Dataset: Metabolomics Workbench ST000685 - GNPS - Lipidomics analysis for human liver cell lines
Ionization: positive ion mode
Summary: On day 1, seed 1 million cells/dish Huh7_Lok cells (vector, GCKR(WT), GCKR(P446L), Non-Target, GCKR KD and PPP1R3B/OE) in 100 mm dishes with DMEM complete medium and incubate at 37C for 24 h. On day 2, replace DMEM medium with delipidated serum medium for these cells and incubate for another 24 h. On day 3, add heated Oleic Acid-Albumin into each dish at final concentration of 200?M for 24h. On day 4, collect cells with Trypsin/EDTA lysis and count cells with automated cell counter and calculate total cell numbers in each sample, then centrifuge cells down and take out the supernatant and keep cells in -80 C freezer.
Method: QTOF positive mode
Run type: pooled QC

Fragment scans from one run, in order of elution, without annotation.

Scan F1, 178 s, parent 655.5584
**top (above 50% of base peak)** 638.307
**high (20-50%)** 582.245
**mid (5-20%)** 526.181, 655.559

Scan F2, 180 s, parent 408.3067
**top (above 50% of base peak)** 221.174, 250.177, 408.307
**high (20-50%)** 266.172, 362.302
**mid (5-20%)** 81.019, 164.104, 178.119, 192.135, 206.152, 220.167, 248.159, 391.340, 406.291

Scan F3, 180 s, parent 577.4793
**top (above 50% of base peak)** 577.484
**high (20-50%)** 559.471
**mid (5-20%)** 391.357, 523.454, 541.459
**low (below 5%)** 279.236, 293.247, 405.375, 429.365, 449.367, 463.383, 527.412, 545.416, 560.486

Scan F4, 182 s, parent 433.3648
**top (above 50% of base peak)** 433.367
**high (20-50%)** 415.356
**mid (5-20%)** 303.232, 318.200, 373.240
**low (below 5%)** 81.069, 93.071, 167.069, 167.075, 275.240, 283.261

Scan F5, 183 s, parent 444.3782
**top (above 50% of base peak)** 59.062, 444.379
**mid (5-20%)** 311.293, 427.366
**low (below 5%)** 381.371

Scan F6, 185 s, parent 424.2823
**top (above 50% of base peak)** 424.283
**high (20-50%)** 237.148
**mid (5-20%)** 266.153, 323.224, 341.231, 383.249, 422.268
**low (below 5%)** 96.993, 222.131, 252.135, 359.247, 378.276, 381.343, 406.377

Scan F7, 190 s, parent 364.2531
**top (above 50% of base peak)** 323.226
**high (20-50%)** 329.296, 341.236, 347.307
**mid (5-20%)** 255.259, 359.247
**low (below 5%)** 254.257

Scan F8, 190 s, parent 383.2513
**top (above 50% of base peak)** 323.226
**high (20-50%)** 341.236, 383.256
**mid (5-20%)** 301.139
**low (below 5%)** 359.247

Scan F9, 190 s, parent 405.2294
**top (above 50% of base peak)** 323.226, 405.231
**high (20-50%)** 341.235
**mid (5-20%)** 345.216, 364.251, 382.263

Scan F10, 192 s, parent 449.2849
**top (above 50% of base peak)** 367.282
**high (20-50%)** 389.261, 449.285
**mid (5-20%)** 104.991, 307.253, 315.227, 407.267, 431.351

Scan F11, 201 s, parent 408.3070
**top (above 50% of base peak)** 221.175, 250.178, 408.309
**high (20-50%)** 266.173, 362.304
**mid (5-20%)** 81.019, 149.023, 164.105, 178.119, 192.135, 195.123, 206.151, 220.168, 294.168

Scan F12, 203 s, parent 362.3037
**top (above 50% of base peak)** 327.289, 345.299, 362.303
**high (20-50%)** 253.251
**mid (5-20%)** 71.087, 271.266, 302.146
**low (below 5%)** 241.980, 260.957, 345.167

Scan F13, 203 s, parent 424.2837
**top (above 50% of base peak)** 323.225, 424.281
**high (20-50%)** 237.148, 341.236
**mid (5-20%)** 239.149, 266.151, 364.223, 383.248, 407.337

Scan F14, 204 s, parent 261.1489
**top (above 50% of base peak)** 98.975
**high (20-50%)** 99.979, 140.002, 141.005, 159.030, 160.000, 160.035
**mid (5-20%)** 140.985, 158.995, 159.017, 192.961, 200.056, 201.067, 242.976

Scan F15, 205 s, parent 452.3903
**top (above 50% of base peak)** 452.394
**high (20-50%)** 239.150, 435.382
**mid (5-20%)** 89.059, 133.085, 392.172, 399.331, 411.278, 417.376, 434.366, 435.367
**low (below 5%)** 351.263, 416.367, 417.348

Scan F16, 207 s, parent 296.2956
**top (above 50% of base peak)** 149.023, 296.295
**high (20-50%)** 205.086
**mid (5-20%)** 279.160
**low (below 5%)** 86.096, 88.075, 240.087

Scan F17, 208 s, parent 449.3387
**top (above 50% of base peak)** 59.063, 449.339
**mid (5-20%)** 389.311

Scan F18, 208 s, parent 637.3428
**top (above 50% of base peak)** 637.340
**high (20-50%)** 581.242
**mid (5-20%)** 353.186, 525.178, 581.277
**low (below 5%)** 165.032, 241.061, 297.128, 337.026, 393.086, 469.122, 469.147, 525.214

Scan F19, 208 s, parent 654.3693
**top (above 50% of base peak)** 637.305, 637.341
**high (20-50%)** 581.247
**mid (5-20%)** 581.279, 654.364
**low (below 5%)** 525.181

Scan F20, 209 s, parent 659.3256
**top (above 50% of base peak)** 659.318
**low (below 5%)** 385.371, 650.975

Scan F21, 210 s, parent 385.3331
**top (above 50% of base peak)** 385.331
**low (below 5%)** 57.071, 59.059, 71.085, 83.050, 88.114, 101.055, 159.119, 227.184, 285.280, 303.153, 324.323, 342.973, 367.335

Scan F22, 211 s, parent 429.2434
**top (above 50% of base peak)** 429.239
**mid (5-20%)** 165.090
**low (below 5%)** 88.111, 223.064, 289.214, 411.281

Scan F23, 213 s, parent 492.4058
**top (above 50% of base peak)** 102.128, 492.404
**high (20-50%)** 307.109, 363.171, 419.234, 475.295
**mid (5-20%)** 251.046, 324.106, 350.237, 433.273, 475.324
**low (below 5%)** 149.022, 436.234

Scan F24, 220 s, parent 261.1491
**top (above 50% of base peak)** 98.975
**high (20-50%)** 99.980, 140.000, 141.007, 159.033, 201.063, 243.097
**mid (5-20%)** 159.999, 160.034

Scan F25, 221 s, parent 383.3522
**top (above 50% of base peak)** 109.100, 301.142, 383.354
**high (20-50%)** 365.344
**mid (5-20%)** 57.070, 67.056, 81.069, 109.125, 127.109, 159.113, 322.932, 323.001, 323.225, 341.238

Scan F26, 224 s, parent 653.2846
**top (above 50% of base peak)** 653.283
**high (20-50%)** 597.221
**mid (5-20%)** 541.160
**low (below 5%)** 329.096, 409.066, 485.097, 593.376, 651.184

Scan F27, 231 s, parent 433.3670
**top (above 50% of base peak)** 433.365
**mid (5-20%)** 415.360
**low (below 5%)** 123.114, 125.058, 217.199, 229.160, 247.207, 305.248, 356.286, 373.205, 373.279, 387.352, 415.392, 416.253

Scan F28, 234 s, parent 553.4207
**top (above 50% of base peak)** 553.418
**mid (5-20%)** 489.465, 493.348, 517.464
**low (below 5%)** 59.061, 413.275, 499.448, 500.451, 507.477, 518.454, 518.471, 535.193, 535.474, 536.479

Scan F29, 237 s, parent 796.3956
**top (above 50% of base peak)** 796.399
**mid (5-20%)** 184.073, 778.539
**low (below 5%)** 613.477, 637.484, 737.462, 778.501, 782.430

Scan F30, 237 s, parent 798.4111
**top (above 50% of base peak)** 780.555, 798.415
**mid (5-20%)** 184.073, 391.284
**low (below 5%)** 149.022

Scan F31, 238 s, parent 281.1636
**top (above 50% of base peak)** 149.023, 150.026, 151.027
**mid (5-20%)** 119.095, 121.030, 122.030, 123.030, 206.089, 207.089, 281.161

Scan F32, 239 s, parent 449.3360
**top (above 50% of base peak)** 59.062
**high (20-50%)** 449.330
**mid (5-20%)** 431.346, 431.381
**low (below 5%)** 413.345

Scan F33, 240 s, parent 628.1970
**top (above 50% of base peak)** 355.069, 371.101
**high (20-50%)** 223.062, 445.122, 628.197
**mid (5-20%)** 266.998, 281.051, 297.083, 341.019, 429.088, 593.159
**low (below 5%)** 207.032, 611.162

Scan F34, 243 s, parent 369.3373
**top (above 50% of base peak)** 324.325
**mid (5-20%)** 85.064, 135.116, 161.146, 291.309, 309.279, 333.353, 337.326, 339.323
**low (below 5%)** 83.086, 283.261, 319.300, 352.245

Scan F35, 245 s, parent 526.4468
**top (above 50% of base peak)** 88.112, 327.198, 508.395
**high (20-50%)** 466.363, 491.439, 491.458, 509.407, 509.446
**mid (5-20%)** 186.077, 284.174, 311.259, 313.272, 466.434, 473.436

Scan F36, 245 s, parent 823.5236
**top (above 50% of base peak)** 823.523
**mid (5-20%)** 310.103, 352.151, 522.187, 570.319, 805.558
**low (below 5%)** 184.071, 219.172, 282.110, 416.152, 428.146, 763.468, 765.435, 788.481

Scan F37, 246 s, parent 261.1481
**top (above 50% of base peak)** 98.976
**high (20-50%)** 99.980, 140.000, 141.006, 147.114, 159.034, 201.064
**mid (5-20%)** 55.059, 177.043

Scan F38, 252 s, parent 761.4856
**top (above 50% of base peak)** 219.174, 761.487
**mid (5-20%)** 184.072, 701.407, 744.460
**low (below 5%)** 179.107

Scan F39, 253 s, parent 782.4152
**top (above 50% of base peak)** 782.421
**mid (5-20%)** 184.073
**low (below 5%)** 722.446, 723.495, 726.359, 726.380, 779.882, 780.020

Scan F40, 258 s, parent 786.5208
**top (above 50% of base peak)** 184.072, 786.518
**high (20-50%)** 768.553
**mid (5-20%)** 59.062, 617.302, 701.425, 784.063
**low (below 5%)** 193.119, 311.289, 483.233, 645.490, 726.406, 726.495

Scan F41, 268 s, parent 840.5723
**top (above 50% of base peak)** 840.575
**mid (5-20%)** 657.505, 781.501
**low (below 5%)** 184.072, 755.414, 784.418, 822.562

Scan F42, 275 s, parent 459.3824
**top (above 50% of base peak)** 459.381
**high (20-50%)** 301.143
**mid (5-20%)** 207.101, 305.243
**low (below 5%)** 403.270

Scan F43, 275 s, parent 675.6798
**top (above 50% of base peak)** 184.072, 338.343
**high (20-50%)** 185.076, 616.177, 675.676
**mid (5-20%)** 125.000, 186.077, 303.311, 321.317, 397.294

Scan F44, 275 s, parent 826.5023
**top (above 50% of base peak)** 826.499
**mid (5-20%)** 184.073, 808.582
**low (below 5%)** 370.174, 390.167, 391.287, 588.340, 608.338, 637.477, 643.549

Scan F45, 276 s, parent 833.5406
**top (above 50% of base peak)** 833.544
**mid (5-20%)** 219.175, 486.225, 592.268, 648.335, 704.393, 742.445, 798.514
**low (below 5%)** 217.157, 346.178, 524.275, 580.341, 816.524, 826.515

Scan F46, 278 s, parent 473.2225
**top (above 50% of base peak)** 417.159
**high (20-50%)** 361.193, 473.221
**mid (5-20%)** 147.020, 165.030, 249.067, 305.130, 361.097, 417.255
**low (below 5%)** 229.002, 305.033

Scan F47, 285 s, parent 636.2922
**top (above 50% of base peak)** 362.312, 453.122, 509.178, 621.305
**mid (5-20%)** 241.059

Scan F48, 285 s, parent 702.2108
**top (above 50% of base peak)** 355.070, 371.102, 644.297, 702.214
**high (20-50%)** 341.018, 429.089, 445.119, 667.173
**mid (5-20%)** 223.064, 267.000, 281.051, 297.082, 299.065, 643.292

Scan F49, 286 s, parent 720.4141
**top (above 50% of base peak)** 720.419
**high (20-50%)** 184.074
**mid (5-20%)** 100.112, 621.312
**low (below 5%)** 83.088, 185.079, 509.183, 565.249, 660.276, 678.279, 702.567, 718.109

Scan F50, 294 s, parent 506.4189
**top (above 50% of base peak)** 88.113
**mid (5-20%)** 418.374, 446.370

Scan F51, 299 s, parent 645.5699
**top (above 50% of base peak)** 645.566
**mid (5-20%)** 88.112, 525.901
**low (below 5%)** 456.339, 558.447, 599.495, 610.440

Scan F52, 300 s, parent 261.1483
**top (above 50% of base peak)** 98.975
**high (20-50%)** 141.004, 159.032
**mid (5-20%)** 99.979, 140.001, 140.011, 141.023, 158.997, 160.033, 218.983

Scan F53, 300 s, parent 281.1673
**top (above 50% of base peak)** 149.022, 150.026, 151.028
**mid (5-20%)** 121.028, 205.084, 207.091, 281.163
**low (below 5%)** 122.030

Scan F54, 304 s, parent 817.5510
**top (above 50% of base peak)** 817.551
**mid (5-20%)** 219.173, 632.336, 688.396, 744.459, 800.519
**low (below 5%)** 163.110, 179.105, 184.071, 364.190, 470.227, 526.285, 576.273, 697.522

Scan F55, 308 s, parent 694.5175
**top (above 50% of base peak)** 694.520
**mid (5-20%)** 474.468, 492.479, 664.981
**low (below 5%)** 280.264, 346.015, 448.783, 475.472, 493.482, 579.537, 624.410, 654.416, 665.486, 692.288

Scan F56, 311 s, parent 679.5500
**top (above 50% of base peak)** 679.555
**high (20-50%)** 184.073
**mid (5-20%)** 185.077, 186.077, 187.079
**low (below 5%)** 59.062, 167.064, 188.096, 567.328, 623.386, 677.296

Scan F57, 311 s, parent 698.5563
**top (above 50% of base peak)** 515.463, 639.457
**mid (5-20%)** 514.459, 638.453

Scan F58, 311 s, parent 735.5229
**top (above 50% of base peak)** 676.472, 697.524, 705.511
**high (20-50%)** 184.071, 514.457, 552.479, 638.458, 654.421, 677.550, 698.528, 706.011
**mid (5-20%)** 444.213, 550.495, 714.438

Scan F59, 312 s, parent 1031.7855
**top (above 50% of base peak)** 1031.783
**high (20-50%)** 856.580
**mid (5-20%)** 638.450, 694.515
**low (below 5%)** 474.462, 514.457, 695.011, 697.527, 837.494, 971.391, 971.448

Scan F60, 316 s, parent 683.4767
**top (above 50% of base peak)** 683.478
**mid (5-20%)** 59.062, 184.072, 623.323
**low (below 5%)** 262.251, 276.265, 500.480, 511.260, 624.435, 624.496

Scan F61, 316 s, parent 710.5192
**top (above 50% of base peak)** 184.073, 710.524
**mid (5-20%)** 124.999, 514.470, 527.466, 527.512, 541.472, 650.462, 651.457, 651.497, 664.469, 697.528
**low (below 5%)** 569.468, 698.528

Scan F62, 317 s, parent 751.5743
**top (above 50% of base peak)** 751.572
**high (20-50%)** 184.072
**mid (5-20%)** 568.445, 692.426, 725.556, 749.064
**low (below 5%)** 146.981, 362.276, 665.483, 723.530

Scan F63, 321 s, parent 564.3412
**top (above 50% of base peak)** 219.174, 564.347
**high (20-50%)** 260.164, 346.176
**low (below 5%)** 203.141, 547.338

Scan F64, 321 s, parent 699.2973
**top (above 50% of base peak)** 516.474, 640.467
**mid (5-20%)** 184.073, 514.466, 515.462, 579.538, 697.292
**low (below 5%)** 146.980

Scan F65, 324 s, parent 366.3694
**top (above 50% of base peak)** 88.113, 366.374
**mid (5-20%)** 331.338, 349.346

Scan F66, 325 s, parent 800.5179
**top (above 50% of base peak)** 800.526
**mid (5-20%)** 184.073, 617.456, 741.450
**low (below 5%)** 146.981, 595.478, 782.568

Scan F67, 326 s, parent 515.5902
**top (above 50% of base peak)** 515.598
**mid (5-20%)** 212.236, 213.239, 355.322, 467.345
**low (below 5%)** 95.082, 455.363

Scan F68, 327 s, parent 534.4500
**top (above 50% of base peak)** 534.450
**high (20-50%)** 88.113
**mid (5-20%)** 106.084, 165.089, 262.253, 264.267, 516.452, 517.342
**low (below 5%)** 106.100, 185.152, 250.252, 439.125, 504.490

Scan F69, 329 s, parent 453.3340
**top (above 50% of base peak)** 453.335
**high (20-50%)** 187.036, 435.382
**low (below 5%)** 239.151, 393.212, 407.348, 417.371, 420.359, 421.369, 436.376

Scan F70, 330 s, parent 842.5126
**top (above 50% of base peak)** 842.511
**high (20-50%)** 783.437
**low (below 5%)** 162.956, 184.073, 481.231, 540.307, 659.443, 711.542, 782.570, 812.493, 824.583

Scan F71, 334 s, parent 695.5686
**top (above 50% of base peak)** 695.569
**high (20-50%)** 636.496
**mid (5-20%)** 512.503
**low (below 5%)** 482.490, 488.484, 580.538

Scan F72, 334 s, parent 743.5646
**top (above 50% of base peak)** 743.565
**mid (5-20%)** 184.072, 560.500, 684.495
**low (below 5%)** 711.538, 741.170

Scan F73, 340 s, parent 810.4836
**top (above 50% of base peak)** 752.519, 810.479
**high (20-50%)** 184.073, 806.509
**mid (5-20%)** 370.176, 569.452, 625.517, 627.499, 693.448, 751.484, 792.594
**low (below 5%)** 185.079, 588.348, 751.526

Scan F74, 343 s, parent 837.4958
**top (above 50% of base peak)** 837.499
**high (20-50%)** 752.523
**mid (5-20%)** 577.516, 693.448, 779.536
**low (below 5%)** 184.072, 569.456, 596.473, 652.543, 654.578, 654.616, 696.510, 720.464, 819.619

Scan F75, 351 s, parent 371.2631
**top (above 50% of base peak)** 371.265
**high (20-50%)** 162.946, 362.258
**mid (5-20%)** 86.099, 129.055, 180.957, 264.268, 362.758
**low (below 5%)** 82.066, 118.918, 147.064, 240.027, 259.195, 265.277

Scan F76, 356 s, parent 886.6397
**top (above 50% of base peak)** 886.643
**mid (5-20%)** 184.073, 703.576, 804.554
**low (below 5%)** 104.107, 283.018, 367.141, 621.484, 685.563, 745.479

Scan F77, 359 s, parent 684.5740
**top (above 50% of base peak)** 684.577
**high (20-50%)** 283.262
**mid (5-20%)** 215.130, 217.128, 426.360, 497.440, 526.443, 542.441
**low (below 5%)** 199.132, 230.137, 314.229, 482.421, 543.489, 543.510

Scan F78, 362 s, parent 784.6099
**top (above 50% of base peak)** 184.073
**high (20-50%)** 185.075
**mid (5-20%)** 186.077
**low (below 5%)** 782.051

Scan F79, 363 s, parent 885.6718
**top (above 50% of base peak)** 885.673
**low (below 5%)** 104.106, 184.072, 262.050, 603.531, 625.521, 651.536, 651.549, 751.573, 778.521, 784.570, 803.537, 825.514, 825.553

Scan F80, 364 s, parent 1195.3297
**top (above 50% of base peak)** 1195.323
**high (20-50%)** 804.556
**mid (5-20%)** 751.571, 805.561
**low (below 5%)** 727.586, 745.487, 752.576, 778.538, 779.548, 806.555, 828.556, 829.581, 855.579, 1191.979

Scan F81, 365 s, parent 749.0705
**top (above 50% of base peak)** 749.067
**mid (5-20%)** 528.514, 529.521, 599.502, 719.534
**low (below 5%)** 184.070, 263.236, 308.289, 546.531, 547.526, 557.514, 708.476, 709.486, 747.161

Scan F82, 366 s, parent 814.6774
**top (above 50% of base peak)** 814.682
**high (20-50%)** 184.073
**mid (5-20%)** 86.096, 629.547, 673.522, 756.555, 806.571
**low (below 5%)** 198.090, 528.342, 628.542, 631.520, 743.600, 754.544, 755.503

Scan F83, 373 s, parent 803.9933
**top (above 50% of base peak)** 621.486, 745.478
**mid (5-20%)** 146.981, 184.073, 599.504
**low (below 5%)** 801.957

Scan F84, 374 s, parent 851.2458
**top (above 50% of base peak)** 851.258
**high (20-50%)** 355.069, 356.069, 371.101, 816.215
**mid (5-20%)** 282.052, 341.018, 372.102, 429.086, 445.122, 446.124, 504.111, 520.134, 806.570

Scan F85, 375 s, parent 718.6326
**top (above 50% of base peak)** 184.074
**high (20-50%)** 185.076
**low (below 5%)** 700.583

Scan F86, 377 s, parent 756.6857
**top (above 50% of base peak)** 184.074
**mid (5-20%)** 185.076

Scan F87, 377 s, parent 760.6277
**top (above 50% of base peak)** 184.073, 185.076
**high (20-50%)** 186.078
**mid (5-20%)** 125.000, 758.128

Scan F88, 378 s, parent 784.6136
**top (above 50% of base peak)** 184.074
**high (20-50%)** 185.077
**mid (5-20%)** 186.078, 782.054

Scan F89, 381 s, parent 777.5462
**top (above 50% of base peak)** 777.542
**mid (5-20%)** 478.328, 502.328, 575.502, 649.422
**low (below 5%)** 184.072, 443.255, 479.331, 503.331, 637.420, 649.923, 664.268, 737.439, 772.517

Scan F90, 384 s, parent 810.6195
**top (above 50% of base peak)** 184.073
**high (20-50%)** 185.076
**mid (5-20%)** 186.078, 807.983

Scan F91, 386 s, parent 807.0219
**top (above 50% of base peak)** 184.073, 624.505, 748.498
**high (20-50%)** 623.502
**mid (5-20%)** 146.981, 185.076, 601.519, 602.523, 747.496
**low (below 5%)** 804.965
